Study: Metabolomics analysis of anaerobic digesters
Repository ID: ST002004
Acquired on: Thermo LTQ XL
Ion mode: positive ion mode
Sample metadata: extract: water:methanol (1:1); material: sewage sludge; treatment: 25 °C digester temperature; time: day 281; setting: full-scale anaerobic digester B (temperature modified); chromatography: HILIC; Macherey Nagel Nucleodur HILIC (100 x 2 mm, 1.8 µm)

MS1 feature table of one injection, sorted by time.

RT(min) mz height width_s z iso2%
3.24 148.096 4.5e4 23 - -
3.24 145.097 3.0e4 30 - -
3.24 268.092 1.6e4 31 - -
3.24 111.066 1.1e4 9 - -
3.26 79.989 2.8e5 13 - -
3.26 60.044 2.1e5 10 - -
3.26 268.108 7.5e4 3 - -
3.26 252.113 6.5e4 3 - -
3.26 268.098 4.6e4 6 - -
3.26 252.104 3.9e4 13 - -
3.26 252.114 3.2e4 15 - -
3.26 252.098 1.2e4 17 - -
3.27 118.086 1.1e4 19 - -
3.27 252.100 1.1e4 9 - -
3.30 142.016 4.4e4 53 - -
3.30 162.946 8.6e3 24 - -
3.32 69.044 1.6e5 5 - -
3.32 195.122 6.5e4 3 - -
3.32 151.096 2.2e4 4 - -
3.32 244.190 1.5e4 5 - -
3.32 286.118 1.2e4 11 - -
3.32 154.072 1.2e4 32 - -
3.32 168.122 8.7e3 28 - -
3.33 79.989 3.0e5 5 - -
3.35 88.075 3.2e5 7 - -
3.35 60.044 2.2e5 5 - -
3.35 268.231 1.1e4 48 - -
3.35 254.113 8.4e3 13 - -
3.37 269.101 4.7e4 41 - -
3.37 179.972 1.0e4 16 - -
3.37 159.027 9.7e3 44 - -
3.37 175.020 9.6e3 21 - -
3.37 81.044 8.2e3 17 - -
3.38 273.084 7.3e4 44 - -
3.38 268.110 4.2e4 12 - -
3.38 252.115 2.5e4 17 - -
3.38 270.111 9.7e3 17 - -
3.40 79.989 3.2e5 6 - -
3.40 60.044 2.1e5 5 - -
3.40 268.096 4.7e4 22 - -
3.40 268.041 9.9e3 20 - -
3.41 213.054 1.1e4 33 - -
3.44 404.142 2.7e4 40 1 -
3.46 268.098 5.1e4 6 - -
3.46 268.110 4.2e4 12 - -
3.46 157.993 3.0e4 29 - -
3.46 137.064 2.4e4 14 - -
3.46 268.115 1.7e4 6 - -
3.46 268.093 1.2e4 11 - -
3.46 200.902 1.0e4 53 - -
3.46 321.131 8.2e3 32 - -
3.47 268.117 1.5e4 11 - -
3.50 79.989 3.2e5 11 - -
3.50 60.044 2.4e5 6 - -
3.50 81.987 1.8e4 8 - -
3.50 111.066 1.5e4 29 - -
3.50 96.921 9.1e3 20 - -
3.52 88.075 3.3e5 4 - -
3.52 144.982 3.3e4 72 - -
3.52 270.107 1.7e4 38 - -
3.52 394.353 1.4e4 7 - -
3.55 268.111 2.6e4 23 - -
3.56 195.122 4.0e4 4 - -
3.56 151.096 2.2e4 4 - -
3.56 268.118 1.5e4 10 - -
3.56 217.154 1.4e4 24 - -
3.56 118.086 1.3e4 10 - -
3.56 272.258 9.6e3 22 - -
3.58 88.075 3.4e5 4 - -
3.58 553.210 1.5e4 34 - -
3.60 224.114 3.1e4 48 - -
3.60 273.103 8.3e3 46 - -
3.61 69.044 2.9e5 5 - -
3.61 268.093 1.3e4 9 - -
3.63 175.001 6.8e4 45 - -
3.63 101.071 2.6e4 52 - -
3.63 268.097 2.5e4 6 - -
3.63 181.027 1.3e4 10 - -
3.63 538.198 1.0e4 49 - -
3.64 253.106 1.2e4 18 - -
3.66 69.044 2.7e5 10 - -
3.66 195.122 2.3e4 5 - -
3.66 114.091 8.9e3 6 - -
3.67 266.088 1.3e4 23 - -
3.69 88.075 3.7e5 6 1 -
3.69 60.044 2.5e5 12 - -
3.69 287.116 3.2e4 42 - -
3.69 275.075 1.2e4 9 - -
3.70 137.022 1.1e4 6 - -
3.70 292.052 9.0e3 41 - -
3.72 83.060 1.9e4 5 - -
3.72 520.189 1.7e4 26 - -
3.75 389.131 1.3e4 23 - -
3.75 311.221 9.2e3 10 - -
3.76 137.022 1.2e4 8 - -
3.79 88.075 3.2e5 5 - -
3.79 252.104 8.7e3 8 - -
3.81 163.017 2.4e4 44 - -
3.81 81.987 1.6e4 6 - -
3.81 356.041 8.8e3 32 - -
3.83 272.100 6.8e4 50 - -
3.83 203.139 2.3e4 24 - -
3.83 268.096 1.9e4 3 - -
3.84 138.042 7.0e4 80 - -
3.84 195.098 8.9e3 6 - -
3.86 88.075 3.7e5 10 - -
3.86 79.989 3.5e5 17 - -
3.86 64.015 2.0e5 6 1 -
3.86 137.092 2.8e4 87 - -
3.86 136.999 2.6e4 30 - -
3.86 378.321 8.9e3 23 - -
3.86 165.113 8.1e3 7 - -
3.87 69.044 2.7e5 5 - -
3.87 60.044 2.5e5 6 - -
3.87 162.946 8.8e3 15 - -
3.90 268.110 1.0e4 22 - -
3.92 505.178 2.7e4 52 - -
3.92 83.060 2.7e4 29 - -
3.93 64.015 2.3e5 9 - -
3.93 59.060 1.5e5 25 - -
3.93 268.099 1.8e4 14 - -
3.93 311.146 1.6e4 59 - -
3.93 114.091 1.0e4 9 - -
3.93 51.193 1.0e4 58 - -
3.95 199.038 8.1e3 11 - -
3.96 291.048 6.7e4 70 - -
3.96 287.116 3.0e4 25 - -
3.96 118.086 1.3e4 13 - -
3.98 111.066 1.5e4 31 - -
4.01 79.989 3.5e5 7 1 -
4.04 195.122 1.4e5 4 - -
4.04 74.096 6.6e4 20 - -
4.04 151.096 3.9e4 4 - -
4.04 242.284 3.3e4 4 - -
4.04 239.149 1.7e4 6 - -
4.04 168.122 1.3e4 4 - -
4.04 391.284 1.0e4 27 - -
4.04 256.175 9.0e3 8 - -
4.06 60.044 2.5e5 10 - -
4.07 69.044 2.6e5 8 - -
4.09 287.116 3.2e4 12 - -
4.09 140.081 3.2e4 50 - -
4.12 137.022 1.2e4 14 - -
4.14 159.043 5.3e4 67 - -
4.15 69.044 2.3e5 5 - -
4.17 60.044 2.7e5 13 - -
4.17 199.180 1.2e4 31 - -
4.17 711.071 8.7e3 17 - -
4.20 79.989 3.6e5 13 - -
4.20 99.055 9.4e3 12 - -
4.24 138.049 2.6e5 9 1 -
4.24 254.096 2.6e4 57 - -
4.24 114.091 1.3e4 7 - -
4.24 235.082 1.2e4 52 - -
4.24 378.148 1.1e4 38 - -
4.26 137.066 2.6e4 7 - -
4.26 137.068 1.3e4 15 - -
4.26 109.076 1.1e4 10 - -
4.27 137.058 1.5e4 18 - -
4.29 79.989 3.6e5 7 - -
4.29 365.157 1.1e4 17 - -
4.29 166.072 8.5e3 21 - -
4.31 136.059 1.1e4 12 - -
4.32 287.116 3.3e4 18 - -
4.35 79.989 3.5e5 3 - -
4.35 340.161 1.4e4 27 - -
4.37 521.172 3.4e4 26 1 -
4.38 388.147 3.2e4 49 - -
4.40 114.091 8.8e3 10 - -
4.43 64.015 2.5e5 15 - -
4.43 59.060 1.4e5 10 - -
4.43 159.043 5.3e4 38 - -
4.43 136.999 1.7e4 31 - -
4.43 345.231 1.1e4 66 - -
4.43 177.086 8.0e3 5 - -
4.44 60.044 2.7e5 8 - -
4.44 69.044 2.2e5 8 - -
4.44 83.060 2.8e4 30 - -
4.44 137.058 1.2e4 10 - -
4.51 141.065 1.1e4 29 - -
4.52 99.055 2.4e4 64 - -
4.52 136.059 9.5e3 6 - -
4.54 59.060 1.3e5 5 - -
4.54 221.113 9.9e3 24 - -
4.55 60.044 2.8e5 10 - -
4.55 111.066 2.0e4 37 - -
4.55 109.076 8.7e3 20 - -
4.57 69.044 1.9e5 11 - -
4.58 244.190 1.1e5 6 1 -
4.58 226.180 3.1e4 5 1 -
4.58 336.201 1.0e4 9 - -
4.62 404.142 2.0e4 46 - -
4.63 363.253 1.3e4 12 - -
4.63 269.078 1.1e4 22 - -
4.65 64.015 2.0e5 9 - -
4.65 137.058 1.2e4 12 - -
4.68 269.081 1.9e4 9 - -
4.68 269.093 1.6e4 11 - -
4.68 356.156 1.2e4 25 - -
4.69 344.228 6.7e4 78 - -
4.69 377.145 6.1e4 66 - -
4.71 64.015 2.1e5 5 - -
4.71 230.175 8.6e3 11 - -
4.74 139.050 1.2e5 11 1 -
4.74 114.091 1.1e4 21 - -
4.76 81.987 2.5e4 24 - -
4.76 286.120 1.0e4 17 - -
4.76 137.058 8.9e3 11 - -
4.77 137.048 4.2e4 9 - -
4.77 163.016 1.4e4 16 - -
4.77 327.201 1.4e4 59 - -
4.79 69.044 2.2e5 11 - -
4.79 189.123 9.2e3 36 - -
4.80 112.895 8.6e3 18 - -
4.83 242.080 2.8e4 70 - -
4.86 466.227 9.9e3 11 - -
4.88 59.060 1.6e5 18 - -
4.88 162.946 1.2e4 9 - -
4.89 350.326 8.8e3 38 - -
4.91 60.044 3.1e5 11 - -
4.93 438.378 1.3e4 51 - -
4.96 69.044 2.5e5 9 - -
4.96 159.043 5.7e4 22 - -
4.96 270.085 1.3e4 42 - -
4.97 287.116 4.9e4 28 - -
4.99 137.022 9.0e3 28 - -
5.05 267.072 1.2e4 42 - -
5.06 60.044 2.9e5 7 - -
5.06 59.060 1.8e5 5 - -
5.08 195.122 1.9e4 6 - -
5.13 88.075 3.7e5 5 - -
5.13 60.044 3.2e5 6 - -
5.14 69.044 2.6e5 13 - -
5.14 287.116 6.4e4 9 - -
5.16 137.048 2.3e4 7 - -
5.19 59.060 2.2e5 8 - -
5.19 164.110 2.1e5 38 - -
5.19 126.066 8.7e4 47 - -
5.20 80.993 8.7e3 30 - -
5.20 271.091 8.3e3 7 - -
5.24 112.050 9.3e3 35 - -
5.25 113.045 1.1e4 14 - -
5.25 399.260 9.3e3 37 - -
5.25 496.420 9.3e3 12 - -
5.25 131.081 9.1e3 23 - -
5.25 300.289 8.9e3 11 - -
5.27 60.044 3.3e5 13 1 -
5.27 482.404 1.3e4 110 - -
5.27 114.091 1.0e4 24 - -
5.27 268.098 9.8e3 8 - -
5.28 64.015 3.0e5 14 - -
5.28 69.044 3.0e5 7 - -
5.28 59.060 2.4e5 6 1 -
5.28 372.036 1.4e4 34 - -
5.28 526.430 1.3e4 19 - -
5.28 164.056 9.1e3 21 - -
5.30 136.061 2.1e5 17 - -
5.30 74.096 4.7e4 76 - -
5.30 269.107 1.5e4 12 - -
5.30 269.098 8.2e3 7 - -
5.30 216.159 8.2e3 6 - -
5.31 164.110 2.5e5 4 - -
5.31 327.141 1.1e4 17 - -
5.33 307.043 1.5e5 57 1 7
5.33 537.167 4.1e4 11 1 -
5.34 554.193 2.2e4 22 - -
5.34 112.050 1.1e4 11 - -
5.36 143.081 1.6e4 85 - -
5.36 137.050 1.2e4 13 - -
5.39 263.009 8.5e3 46 - -
5.40 59.060 2.6e5 8 1 -
5.40 242.113 6.7e4 56 - -
5.40 74.096 4.7e4 10 - -
5.40 137.043 3.2e4 5 - -
5.42 60.044 3.4e5 10 - -
5.42 69.044 2.9e5 10 - -
5.42 291.069 2.0e4 33 - -
5.42 268.097 1.3e4 8 - -
5.42 266.088 1.2e4 35 - -
5.42 89.079 9.0e3 28 - -
5.44 113.070 1.4e4 34 - -
5.44 322.186 8.1e3 12 - -
5.45 391.284 1.0e4 97 - -
5.45 259.107 9.2e3 25 - -
5.48 397.294 1.0e4 22 - -
5.50 64.015 3.2e5 4 - -
5.50 60.044 3.2e5 6 - -
5.50 177.032 4.7e4 19 - -
5.50 286.106 1.7e4 16 - -
5.51 141.065 1.1e4 21 - -
5.53 111.066 3.9e4 38 - -
5.54 88.075 3.6e5 5 - -
5.54 69.044 3.0e5 8 - -
5.56 144.982 8.3e4 15 - -
5.56 161.092 4.2e4 19 - -
5.56 286.119 4.2e4 6 - -
5.56 242.080 3.5e4 21 - -
5.56 414.321 3.5e4 81 - -
5.56 380.191 3.1e4 8 - -
5.56 105.042 2.8e4 7 - -
5.56 284.098 2.2e4 27 - -
5.56 269.107 1.7e4 13 - -
5.56 394.352 1.7e4 4 - -
5.56 114.091 1.6e4 30 - -
5.56 165.113 1.6e4 23 - -
5.56 124.086 1.4e4 25 - -
5.56 406.202 1.4e4 5 - -
5.56 145.097 1.4e4 18 - -
5.56 424.363 9.5e3 5 - -
5.56 313.154 9.3e3 9 - -
5.56 200.023 9.1e3 10 - -
5.56 194.545 8.8e3 15 - -
5.56 300.201 8.6e3 34 - -
5.56 277.128 8.1e3 29 - -
5.57 59.060 3.6e5 8 - -
5.57 225.054 4.5e4 150 - -
5.57 370.295 4.0e4 96 1 -
5.57 187.144 9.4e3 12 - -
5.57 105.042 9.4e3 6 - -
5.57 298.114 9.3e3 62 - -
5.60 268.097 1.5e4 12 - -
5.60 363.165 1.2e4 11 - -
5.60 112.895 1.2e4 13 - -
5.62 99.055 2.3e4 58 - -
5.62 251.069 1.6e4 39 - -
5.62 401.120 1.1e4 12 - -
5.62 307.036 9.8e3 20 - -
5.63 286.107 2.1e4 15 - -
5.63 368.028 1.7e4 27 - -
5.63 391.224 8.1e3 10 - -
5.65 69.044 3.5e5 6 1 -
5.65 244.190 9.9e3 16 - -
5.67 59.060 3.4e5 7 - -
5.67 198.185 3.7e4 123 - -
5.67 127.086 1.5e4 8 - -
5.67 286.124 8.1e3 6 - -
5.70 175.107 2.5e4 21 - -
5.70 181.027 1.7e4 68 - -
5.70 179.972 1.2e4 12 - -
5.71 59.060 3.5e5 6 - -
5.71 294.154 1.3e4 6 - -
5.73 129.065 3.1e4 54 - -
5.73 113.071 1.7e4 28 - -
5.74 105.042 1.3e4 13 - -
5.74 308.170 1.1e4 21 - -
5.74 228.195 9.2e3 37 - -
5.76 177.032 7.1e4 33 - -
5.76 112.050 3.4e4 6 - -
5.77 388.254 8.7e4 28 - -
5.79 59.060 3.7e5 4 - -
5.79 512.414 8.6e3 13 - -
5.80 409.183 1.4e4 29 - -
5.80 307.036 1.2e4 25 - -
5.80 267.172 8.2e3 58 - -
5.82 111.066 2.5e4 19 - -
5.82 251.077 1.8e4 30 - -
5.82 389.257 1.6e4 22 - -
5.82 325.073 1.4e4 21 - -
5.83 287.117 1.6e5 49 - -
5.83 83.060 4.1e4 49 - -
5.85 60.044 3.4e5 11 - -
5.85 113.045 1.4e4 30 - -
5.85 415.325 9.9e3 5 - -
5.85 358.367 8.7e3 53 - -
5.85 258.243 8.1e3 19 - -
5.86 73.039 9.2e3 18 - -
5.86 206.024 8.2e3 23 - -
5.88 69.044 3.5e5 10 1 -
5.88 268.097 1.9e4 13 - -
5.88 81.044 1.3e4 27 - -
5.88 96.921 1.3e4 24 - -
5.88 214.988 8.2e3 24 - -
5.89 112.050 2.1e5 5 - -
5.89 288.110 1.0e5 42 - -
5.89 300.965 1.2e4 8 - -
5.89 161.092 1.2e4 12 - -
5.91 269.080 6.0e4 51 - -
5.91 286.107 1.8e4 20 - -
5.91 286.122 1.7e4 20 - -
5.91 168.051 8.3e3 26 - -
5.92 288.117 1.4e4 28 - -
5.92 124.087 1.3e4 13 - -
5.92 96.921 1.2e4 11 - -
5.94 144.982 9.6e4 41 - -
5.94 146.980 3.3e4 50 - -
5.94 165.113 2.6e4 19 - -
5.94 163.017 2.1e4 31 - -
5.94 140.001 1.8e4 28 - -
5.94 284.222 9.7e3 39 - -
5.94 129.102 8.1e3 15 - -
5.95 364.091 1.1e4 34 - -
5.95 301.216 9.3e3 17 - -
5.97 268.097 2.8e4 16 - -
5.97 166.974 1.9e4 15 - -
5.97 120.966 1.3e4 11 - -
5.97 344.227 1.0e4 59 - -
5.97 162.946 9.4e3 27 - -
5.98 69.044 3.4e5 8 - -
5.98 182.948 2.4e4 11 - -
5.98 152.959 1.3e4 15 - -
